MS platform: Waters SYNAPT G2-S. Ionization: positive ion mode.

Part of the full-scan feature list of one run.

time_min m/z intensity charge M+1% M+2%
3.81 1131.275 4.1e2 - - -
3.82 411.102 5.3e2 1 33 -
3.82 242.278 4.2e2 - - -
3.82 161.041 5.5e2 - - -
3.82 92.999 5.1e2 - - -
3.82 875.252 4.6e2 - - -
3.82 240.227 4.2e2 - - -
3.82 550.616 5.1e2 - - -
3.82 119.014 4.9e2 - - -
3.82 113.004 4.1e2 - - -
3.85 687.192 6.9e2 - - -
3.85 103.019 3.6e2 - - -
3.86 236.992 5.9e2 - - -
3.88 361.086 4.2e2 - - -
3.89 910.245 5.4e2 - - -
3.89 455.108 3.9e2 - - -
3.90 141.034 8.2e2 - - -
3.90 984.252 8.0e2 - - -
3.90 909.224 5.6e2 - - -
3.90 1021.284 5.5e2 - - -
3.90 1058.272 6.7e2 - - -
3.90 297.142 5.2e2 - - -
3.90 242.281 3.6e2 - - -
3.91 949.257 6.2e2 1 79 44
3.91 837.219 3.6e2 - - -
3.91 487.495 5.2e2 - - -
3.91 129.034 4.8e2 - - -
3.92 613.166 6.5e2 - - -
3.92 1024.274 4.1e2 - - -
3.92 1098.306 4.6e2 - - -
3.93 948.273 5.9e2 - - -
3.93 103.019 5.1e2 - - -
3.93 427.072 4.6e2 - - -
3.93 985.255 4.2e2 - - -
3.93 762.209 4.7e2 - - -
3.94 873.253 7.2e2 - - -
3.94 411.100 4.2e2 - - -
3.94 950.270 4.0e2 - - -
3.95 1022.289 5.5e2 - - -
3.95 1132.278 4.5e2 - - -
3.95 297.141 4.0e2 - - -
3.96 281.045 3.8e2 - - -
3.96 242.278 4.0e2 - - -
3.96 182.186 4.0e2 - - -
3.98 875.239 6.7e2 - - -
3.99 951.268 3.8e2 - - -
4.02 1129.303 5.2e2 - - -
4.04 1132.289 5.9e2 - - -
4.04 263.098 5.1e2 - - -
4.04 1170.321 4.0e2 - - -
4.06 1023.278 7.1e2 - - -
4.06 1170.310 6.7e2 1 96 -
4.07 1097.300 6.6e2 - - -
4.08 613.168 6.2e2 - - -
4.08 429.078 3.9e2 - - -
4.08 253.027 5.8e2 - - -
4.08 799.235 5.0e2 - - -
4.08 119.014 5.6e2 - - -
4.08 308.985 5.0e2 - - -
4.08 355.061 3.8e2 - - -
4.08 258.273 3.6e2 - - -
4.09 515.526 8.4e2 - - -
4.09 1096.304 4.5e2 - - -
4.09 1096.294 7.7e2 - - -
4.09 688.175 4.1e2 - - -
4.10 688.186 6.6e2 - - -
4.10 1132.270 3.9e2 1 62 -
4.10 1024.289 4.5e2 - - -
4.11 687.196 5.3e2 - - -
4.11 538.154 4.8e2 - - -
4.11 1097.292 8.0e2 - - -
4.11 949.252 6.0e2 - - -
4.11 1025.272 4.9e2 - - -
4.12 103.019 5.7e2 - - -
4.12 463.095 4.2e2 - - -
4.12 362.362 4.0e2 - - -
4.12 836.210 5.2e2 1 42 -
4.12 801.225 4.9e2 1 67 -
4.12 1130.307 4.2e2 - - -
4.13 265.045 6.2e2 - - -
4.16 874.256 7.4e2 - - -
4.16 910.235 5.0e2 - - -
4.16 1172.306 4.7e2 - - -
4.16 230.242 4.7e2 - - -
4.16 242.279 4.1e2 - - -
4.16 1095.308 5.3e2 - - -
4.16 1025.282 4.4e2 - - -
4.16 71.048 3.7e2 - - -
4.17 1058.270 4.9e2 - - -
4.17 237.059 3.8e2 - - -
4.17 688.186 4.7e2 - - -
4.17 876.243 6.5e2 - - -
4.17 1170.311 5.8e2 - - -
4.18 1021.292 7.2e2 - - -
4.18 487.498 4.1e2 - - -
4.21 984.243 4.5e2 - - -
4.22 1058.281 4.4e2 - - -
4.22 515.529 5.5e2 - - -
4.22 1099.287 5.1e2 - - -
4.22 1095.285 4.2e2 1 86 -
4.25 1173.325 4.9e2 - - -
4.26 1024.281 5.7e2 - - -
4.26 550.615 5.6e2 - - -
4.27 1171.301 4.5e2 - - -
4.27 950.249 3.8e2 - - -
4.28 463.096 3.8e2 - - -
4.29 983.262 6.9e2 - - -
4.29 801.230 6.7e2 - - -
4.29 1132.281 4.8e2 - - -
4.29 1173.311 4.2e2 1 50 -
4.29 336.095 4.4e2 - - -
4.30 308.988 3.9e2 - - -
4.32 279.084 3.6e2 - - -
4.32 762.209 3.9e2 - - -
4.33 876.245 6.9e2 1 64 -
4.33 984.261 5.6e2 - - -
4.33 113.004 3.9e2 - - -
4.34 136.059 4.5e2 - - -
4.34 230.102 4.5e2 - - -
4.35 951.260 5.0e2 - - -
4.35 252.027 3.8e2 - - -
4.35 161.043 3.9e2 - - -
4.38 1057.265 7.5e2 - - -
4.38 1169.324 6.7e2 1 42 83
4.38 1095.313 4.7e2 - - -
4.39 801.234 5.8e2 - - -
4.39 950.269 5.2e2 - - -
4.39 802.226 4.0e2 - - -
4.40 1096.286 5.9e2 - - -
4.40 487.498 3.8e2 - - -
4.40 877.246 3.6e2 - - -
4.40 1058.269 5.5e2 1 68 -
4.40 515.526 7.4e2 - - -
4.41 1098.295 8.6e2 - - -
4.41 253.027 4.5e2 - - -
4.41 1132.292 4.3e2 - - -
4.41 98.974 4.6e2 - - -
4.42 800.219 4.3e2 - - -
4.43 1097.279 3.8e2 - - -
4.44 411.100 5.0e2 - - -
4.44 1099.293 4.3e2 - - -
4.44 1171.313 8.6e2 - - -
4.45 1130.299 6.7e2 - - -
4.45 762.190 3.9e2 - - -
4.45 237.019 5.2e2 - - -
4.48 1098.305 5.6e2 1 84 -
4.50 182.186 3.9e2 - - -
4.50 983.268 4.4e2 - - -
4.54 874.257 8.3e2 - - -
4.54 1172.310 7.0e2 - - -
4.54 129.034 4.4e2 - - -
4.54 427.074 3.7e2 - - -
4.55 1171.318 7.1e2 1 51 -
4.55 463.098 3.9e2 - - -
4.56 355.062 5.0e2 - - -
4.57 950.252 6.4e2 - - -
4.57 1169.314 7.2e2 - - -
4.57 141.034 6.9e2 - - -
4.57 1131.294 5.9e2 - - -
4.57 133.029 4.0e2 - - -
4.57 268.297 3.8e2 - - -
4.58 751.211 3.7e2 - - -
4.58 1128.273 5.4e2 - - -
4.60 877.245 4.7e2 - - -
4.61 237.053 7.3e2 - - -
4.61 613.174 5.0e2 - - -
4.61 1057.262 5.4e2 - - -
4.61 614.167 3.7e2 - - -
4.61 1131.287 6.7e2 - - -
4.61 1058.278 5.0e2 - - -
4.62 240.263 6.7e2 - - -
4.62 447.122 5.3e2 - - -
4.62 1054.259 8.5e2 - - -
4.62 837.221 3.6e2 - - -
4.63 1170.323 6.3e2 1 79 -
4.64 515.527 6.7e2 - - -
4.64 910.236 5.7e2 - - -
4.64 951.262 6.9e2 - - -
4.64 250.073 4.8e2 - - -
4.64 688.188 6.8e2 - - -
4.64 163.037 4.2e2 - - -
4.64 252.030 3.9e2 - - -
4.65 538.151 6.5e2 - - -
4.65 487.495 5.3e2 - - -
4.65 265.045 5.2e2 - - -
4.65 1098.310 5.2e2 - - -
4.65 1132.286 5.1e2 - - -
4.68 336.091 6.4e2 - - -
4.68 161.040 5.3e2 - - -
4.68 1172.305 4.9e2 - - -
4.68 261.060 4.0e2 - - -
4.68 836.227 3.9e2 - - -
4.71 115.019 5.2e2 - - -
4.74 242.279 4.6e2 - - -
4.75 217.047 4.4e2 - - -
4.75 1170.321 8.7e2 - - -
4.75 279.131 3.9e2 - - -
4.76 487.493 5.0e2 - - -
4.77 762.200 7.4e2 - - -
4.77 1059.277 3.7e2 - - -
4.77 1098.306 5.3e2 - - -
4.78 1023.266 6.3e2 - - -
4.79 459.465 7.4e2 - - -
4.79 801.228 7.1e2 - - -
4.80 1097.303 7.5e2 - - -
4.80 141.034 4.8e2 - - -
4.80 308.987 4.5e2 - - -
4.80 308.984 4.9e2 - - -
4.81 1131.288 7.1e2 1 65 27
4.81 950.274 4.6e2 - - -
4.81 688.186 6.4e2 - - -
4.81 550.616 4.8e2 - - -
4.81 161.041 4.5e2 - - -
4.81 1057.271 8.1e2 1 37 -
4.81 835.230 4.3e2 - - -
4.82 984.247 5.7e2 - - -
4.82 1099.295 5.1e2 - - -
4.84 250.074 3.9e2 - - -
4.85 191.069 8.3e2 - - -
4.85 910.239 5.9e2 1 26 -
4.85 538.157 4.0e2 - - -
4.85 103.019 3.9e2 - - -
4.85 237.051 5.3e2 - - -
4.85 751.215 4.0e2 - - -
4.86 537.150 4.4e2 - - -
4.87 411.100 5.1e2 - - -
4.87 427.069 3.7e2 - - -
4.87 217.044 3.7e2 - - -
4.87 1131.294 5.7e2 - - -
4.87 762.209 4.2e2 - - -
4.88 951.256 3.6e2 - - -
4.88 876.252 6.8e2 - - -
4.88 1058.277 3.9e2 - - -
4.90 1024.287 6.6e2 - - -
4.91 230.243 4.4e2 - - -
4.91 293.013 3.6e2 - - -
4.91 801.235 6.3e2 - - -
4.91 253.026 3.7e2 - - -
4.96 455.108 4.3e2 - - -
4.97 1171.320 5.5e2 - - -
4.97 836.223 5.1e2 1 48 -
4.97 98.973 4.8e2 - - -
4.97 487.494 4.6e2 - - -
4.98 950.256 6.4e2 - - -
4.98 258.274 4.0e2 - - -
4.98 1025.269 3.8e2 - - -
4.98 800.231 8.0e2 - - -
4.98 1172.316 5.2e2 1 61 -
4.98 355.061 3.9e2 - - -
4.98 1131.293 5.1e2 - - -
4.98 1172.304 5.1e2 1 63 -
4.98 92.999 4.9e2 - - -
4.98 103.019 3.9e2 - - -
4.99 1098.297 7.9e2 - - -
4.99 613.165 5.1e2 - - -
4.99 252.033 4.6e2 - - -
5.01 1095.282 6.4e2 1 57 -
5.01 1130.307 5.5e2 - - -
5.01 1099.307 4.0e2 - - -
5.02 951.261 5.8e2 - - -
5.02 129.035 4.9e2 - - -
5.02 71.048 4.0e2 - - -
5.03 762.200 6.8e2 1 26 -
5.03 836.216 5.6e2 - - -
5.03 447.123 5.0e2 - - -
5.03 237.020 4.5e2 - - -
5.03 1058.270 5.5e2 - - -
5.03 1132.287 3.8e2 - - -
5.04 537.159 5.3e2 - - -
5.04 1169.300 3.7e2 - - -
5.04 1169.316 7.2e2 - - -
5.04 801.230 7.4e2 1 32 24
5.04 799.220 6.9e2 - - -
5.05 346.171 7.5e2 - - -
5.05 876.243 7.4e2 1 60 -
5.05 910.237 5.3e2 - - -
5.08 237.059 7.8e2 - - -
5.08 411.103 6.8e2 - - -
5.08 710.195 3.6e2 - - -
5.09 1130.289 8.3e2 1 67 -
5.09 800.236 6.6e2 - - -
5.09 313.031 4.5e2 - - -
5.09 1172.328 4.0e2 - - -
5.09 537.153 7.6e2 - - -
5.09 950.258 5.6e2 - - -
5.09 1058.282 3.8e2 - - -
5.10 687.188 8.3e2 1 27 -
5.10 221.018 5.2e2 - - -
5.10 550.617 5.0e2 - - -
5.10 910.245 4.0e2 - - -
5.11 1171.311 6.5e2 - - -
5.11 613.171 5.9e2 - - -
5.11 1025.288 5.5e2 - - -
5.11 802.230 4.0e2 - - -
5.14 762.202 8.4e2 - - -
5.14 1130.304 5.2e2 - - -
5.14 1129.307 4.4e2 - - -
5.20 762.192 4.2e2 - - -
5.20 1057.285 4.2e2 - - -
5.20 1097.281 3.9e2 - - -
5.20 487.496 3.7e2 - - -
5.20 1098.305 6.5e2 - - -
5.21 1128.291 8.7e2 - - -
5.21 1170.317 6.5e2 - - -
5.21 835.231 6.2e2 - - -
5.21 1131.281 6.0e2 1 37 -
5.21 411.104 5.9e2 - - -
5.21 447.123 5.8e2 - - -
5.21 261.055 7.0e2 1 28 -
5.21 951.262 5.1e2 - - -
5.21 876.254 4.3e2 - - -
5.21 1172.324 4.2e2 - - -
5.21 361.086 4.0e2 - - -
5.22 1132.293 4.3e2 - - -
5.22 751.212 3.9e2 - - -
5.22 873.259 7.0e2 - - -
5.22 800.237 5.3e2 - - -
5.22 263.100 4.9e2 - - -
5.24 1058.269 4.3e2 1 68 -
5.24 92.998 4.2e2 - - -
5.25 948.277 7.1e2 - - -
5.25 1099.294 5.4e2 1 54 -
5.25 221.017 6.6e2 - - -
5.26 761.208 8.1e2 - - -
5.26 801.230 6.7e2 - - -
5.26 236.991 5.4e2 - - -
5.27 876.245 7.3e2 - - -
5.27 950.268 7.0e2 - - -
5.27 762.201 6.5e2 - - -
5.27 873.235 6.2e2 - - -
5.28 1129.300 8.1e2 - - -
5.28 1054.285 7.4e2 - - -
5.28 802.231 3.8e2 1 63 -
5.28 1131.286 6.2e2 - - -
5.28 336.092 4.2e2 - - -
5.29 877.244 4.2e2 1 40 -
5.29 1024.291 4.1e2 - - -
5.30 799.219 4.8e2 - - -
5.30 1058.279 4.2e2 1 55 -
5.31 237.051 8.3e2 - - -
5.31 1130.298 7.2e2 - - -
5.31 836.220 5.0e2 - - -
5.31 217.046 4.7e2 - - -
5.31 983.267 3.7e2 - - -
5.32 1129.279 5.9e2 - - -
5.32 751.217 4.3e2 1 41 -
5.33 1169.322 5.2e2 - - -
5.33 762.194 4.5e2 1 59 -
5.33 1131.299 3.8e2 - - -
5.33 334.332 7.4e2 - - -
5.33 950.274 4.6e2 - - -
5.36 515.525 6.9e2 - - -
5.36 336.096 3.9e2 - - -
5.37 1099.295 4.4e2 - - -
5.37 877.248 4.2e2 - - -
5.37 1171.315 7.8e2 - - -
5.37 411.102 5.9e2 - - -
5.37 258.274 5.2e2 - - -
5.37 230.244 5.0e2 - - -
5.37 951.260 4.3e2 - - -
5.40 761.195 7.2e2 - - -
5.42 1130.301 5.7e2 - - -
5.43 612.168 8.6e2 - - -
5.43 1128.288 6.7e2 1 98 -
5.43 1170.327 5.8e2 - - -
5.44 1098.297 6.9e2 - - -
5.44 217.045 5.1e2 - - -
5.44 242.280 4.6e2 - - -
5.44 877.240 3.6e2 1 50 -
5.44 265.045 4.2e2 - - -
5.44 984.253 6.2e2 - - -
5.44 336.091 4.9e2 - - -
5.44 982.237 4.0e2 - - -
5.45 1023.267 5.8e2 - - -
5.45 240.227 4.2e2 - - -
5.45 801.229 6.4e2 - - -
5.45 1098.289 3.6e2 - - -
5.45 909.249 4.1e2 - - -
5.46 550.616 4.5e2 - - -
5.47 361.086 3.8e2 - - -
5.47 835.228 7.5e2 - - -
5.47 980.241 6.8e2 - - -
5.48 1130.281 5.5e2 - - -
5.48 455.108 5.0e2 - - -
5.48 982.240 4.3e2 - - -
5.49 161.041 4.1e2 - - -
5.49 800.237 4.8e2 - - -
5.49 801.219 4.0e2 - - -
5.50 761.208 8.7e2 - - -
5.50 237.058 5.9e2 - - -
5.50 612.161 3.7e2 - - -
5.50 950.262 8.6e2 - - -
5.53 1023.294 7.6e2 - - -
5.54 1128.299 4.8e2 - - -
5.54 1025.279 4.6e2 1 45 -
5.54 1057.257 4.0e2 - - -
5.54 1096.298 8.8e2 - - -
5.54 688.183 5.1e2 1 38 -
5.54 1055.261 4.5e2 - - -
5.54 98.974 4.0e2 - - -
